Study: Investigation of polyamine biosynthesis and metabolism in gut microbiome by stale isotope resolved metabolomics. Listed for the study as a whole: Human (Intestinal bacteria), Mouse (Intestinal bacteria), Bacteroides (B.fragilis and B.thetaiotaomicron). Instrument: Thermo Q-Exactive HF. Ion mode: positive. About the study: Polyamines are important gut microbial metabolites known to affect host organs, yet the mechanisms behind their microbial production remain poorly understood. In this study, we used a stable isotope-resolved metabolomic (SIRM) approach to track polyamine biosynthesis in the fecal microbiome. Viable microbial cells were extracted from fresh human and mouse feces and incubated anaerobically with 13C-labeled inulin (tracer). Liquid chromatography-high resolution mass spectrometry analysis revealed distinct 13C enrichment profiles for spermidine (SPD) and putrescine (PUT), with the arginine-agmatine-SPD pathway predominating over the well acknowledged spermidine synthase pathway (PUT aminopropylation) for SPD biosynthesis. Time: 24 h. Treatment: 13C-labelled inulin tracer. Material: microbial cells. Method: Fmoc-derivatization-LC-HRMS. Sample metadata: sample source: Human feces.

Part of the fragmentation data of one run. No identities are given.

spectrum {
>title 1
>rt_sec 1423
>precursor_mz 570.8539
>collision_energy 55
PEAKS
> 354.975 1000
> 128.335 805
> 86.983 769
> 82.378 920
> 69.866 847
> 64.738 764
> 63.761 886
> 53.233 718
}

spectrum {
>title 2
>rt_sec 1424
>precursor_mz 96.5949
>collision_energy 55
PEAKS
> 87.280 954
> 52.992 1000
> 52.822 812
}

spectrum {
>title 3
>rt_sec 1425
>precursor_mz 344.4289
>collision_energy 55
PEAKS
> 302.237 890
> 268.748 1000
> 232.270 895
> 134.031 882
> 124.870 939
}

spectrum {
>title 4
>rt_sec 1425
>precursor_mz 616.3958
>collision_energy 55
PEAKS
> 414.232 1000
> 388.808 790
> 224.095 767
> 191.803 779
> 147.008 809
}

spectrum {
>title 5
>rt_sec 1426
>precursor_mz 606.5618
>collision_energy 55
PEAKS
> 354.076 877
> 328.376 1000
> 150.225 895
> 94.355 967
> 66.340 725
> 61.319 713
> 59.112 666
> 52.218 694
}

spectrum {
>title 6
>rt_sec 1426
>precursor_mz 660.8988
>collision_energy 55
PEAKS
> 640.588 965
> 369.893 946
> 279.278 1000
> 94.538 774
> 91.622 814
> 71.638 781
> 71.292 700
> 58.785 749
> 51.729 747
}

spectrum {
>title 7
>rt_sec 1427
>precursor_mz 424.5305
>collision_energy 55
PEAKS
> 299.268 917
> 290.743 866
> 290.152 970
> 256.781 1000
> 100.903 854
}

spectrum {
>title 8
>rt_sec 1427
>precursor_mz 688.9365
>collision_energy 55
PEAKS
> 480.514 967
> 335.998 1000
> 218.763 920
> 173.905 881
> 119.981 921
> 109.055 859
> 81.004 951
}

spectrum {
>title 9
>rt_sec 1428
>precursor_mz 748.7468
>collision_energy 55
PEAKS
> 556.985 743
> 429.318 703
> 307.229 1000
> 276.291 746
> 233.856 780
> 71.881 741
}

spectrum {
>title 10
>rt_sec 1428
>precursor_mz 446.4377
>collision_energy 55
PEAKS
> 395.204 1000
> 218.399 898
> 164.351 859
> 112.720 871
> 97.572 853
> 57.022 864
> 56.354 973
> 53.889 693
}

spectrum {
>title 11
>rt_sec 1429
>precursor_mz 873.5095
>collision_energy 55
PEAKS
> 475.783 970
> 240.037 1000
> 192.003 796
> 153.153 827
}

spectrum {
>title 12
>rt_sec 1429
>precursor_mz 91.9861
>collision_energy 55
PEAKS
> 88.124 1000
> 63.230 739
> 52.523 765
> 50.008 819
}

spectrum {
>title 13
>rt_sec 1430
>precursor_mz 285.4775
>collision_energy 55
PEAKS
> 154.903 850
> 150.948 1000
> 98.718 919
> 78.873 789
> 76.450 833
> 58.635 757
> 56.183 761
}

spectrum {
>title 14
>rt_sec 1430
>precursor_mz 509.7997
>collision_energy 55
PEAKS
> 345.714 895
> 284.998 1000
> 270.033 917
> 125.111 894
> 111.089 784
> 55.939 646
> 50.908 688
}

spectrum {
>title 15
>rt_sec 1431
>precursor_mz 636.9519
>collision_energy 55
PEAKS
> 294.524 897
> 268.249 1000
> 150.448 836
> 98.646 819
> 85.376 975
> 79.247 915
> 69.742 787
> 54.527 765
}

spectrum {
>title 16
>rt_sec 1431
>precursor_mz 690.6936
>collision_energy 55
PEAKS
> 417.939 957
> 413.095 951
> 264.084 1000
> 152.962 816
}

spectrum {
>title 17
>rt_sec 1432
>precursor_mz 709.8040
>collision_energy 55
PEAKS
> 541.968 1000
> 445.111 880
> 122.964 830
> 85.114 872
> 84.049 828
}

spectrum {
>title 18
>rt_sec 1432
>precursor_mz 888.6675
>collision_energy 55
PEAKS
> 526.363 976
> 373.497 1000
> 256.272 987
> 142.361 978
> 72.422 848
> 67.822 812
}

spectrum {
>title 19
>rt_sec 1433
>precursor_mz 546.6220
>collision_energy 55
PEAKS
> 280.668 1000
> 85.948 811
> 54.096 709
}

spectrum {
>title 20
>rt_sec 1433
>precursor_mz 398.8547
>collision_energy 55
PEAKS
> 270.015 893
> 164.927 918
> 151.163 1000
> 140.944 886
> 62.087 772
}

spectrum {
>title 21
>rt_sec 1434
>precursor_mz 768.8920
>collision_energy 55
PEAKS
> 480.501 1000
> 152.626 980
> 126.762 923
> 82.168 916
> 65.489 869
> 61.292 964
}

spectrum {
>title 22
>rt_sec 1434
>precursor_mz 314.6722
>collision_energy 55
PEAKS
> 274.265 940
> 145.102 1000
> 116.852 891
> 53.963 930
}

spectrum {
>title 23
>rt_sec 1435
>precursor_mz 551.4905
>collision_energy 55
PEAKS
> 448.210 861
> 251.926 995
> 240.228 1000
> 124.454 878
> 104.308 839
> 102.724 900
> 53.362 687
> 52.111 831
}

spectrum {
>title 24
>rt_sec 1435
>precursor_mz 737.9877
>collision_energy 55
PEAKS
> 151.332 860
> 132.825 839
> 110.634 878
> 106.288 1000
> 83.356 837
> 82.774 830
> 66.540 829
}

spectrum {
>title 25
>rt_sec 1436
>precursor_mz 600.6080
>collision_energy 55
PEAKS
> 496.149 1000
> 387.394 851
> 277.999 840
> 222.101 884
> 210.777 929
> 64.023 930
> 63.073 823
> 51.897 833
}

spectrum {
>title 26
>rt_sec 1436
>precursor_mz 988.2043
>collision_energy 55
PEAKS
> 636.867 919
> 567.385 1000
> 194.225 875
> 152.874 968
> 72.070 791
}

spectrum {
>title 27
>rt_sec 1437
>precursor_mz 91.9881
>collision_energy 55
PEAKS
> 74.602 766
> 70.888 1000
> 66.724 917
> 64.728 753
> 62.261 765
> 59.870 719
}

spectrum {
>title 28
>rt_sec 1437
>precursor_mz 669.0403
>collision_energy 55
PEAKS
> 607.483 879
> 507.101 1000
> 336.659 767
> 334.212 974
> 235.024 870
> 117.112 794
> 63.970 792
}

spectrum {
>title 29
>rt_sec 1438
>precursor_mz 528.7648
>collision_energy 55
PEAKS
> 337.560 1000
> 226.685 865
> 223.109 771
> 176.825 914
> 111.516 745
> 110.448 888
> 94.336 785
> 70.744 705
> 62.144 691
> 59.287 779
> 58.795 644
> 57.824 816
}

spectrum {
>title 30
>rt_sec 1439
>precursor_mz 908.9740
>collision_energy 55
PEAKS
> 676.961 995
> 561.160 1000
> 473.868 870
> 204.777 883
> 190.216 904
> 188.067 942
> 129.997 935
}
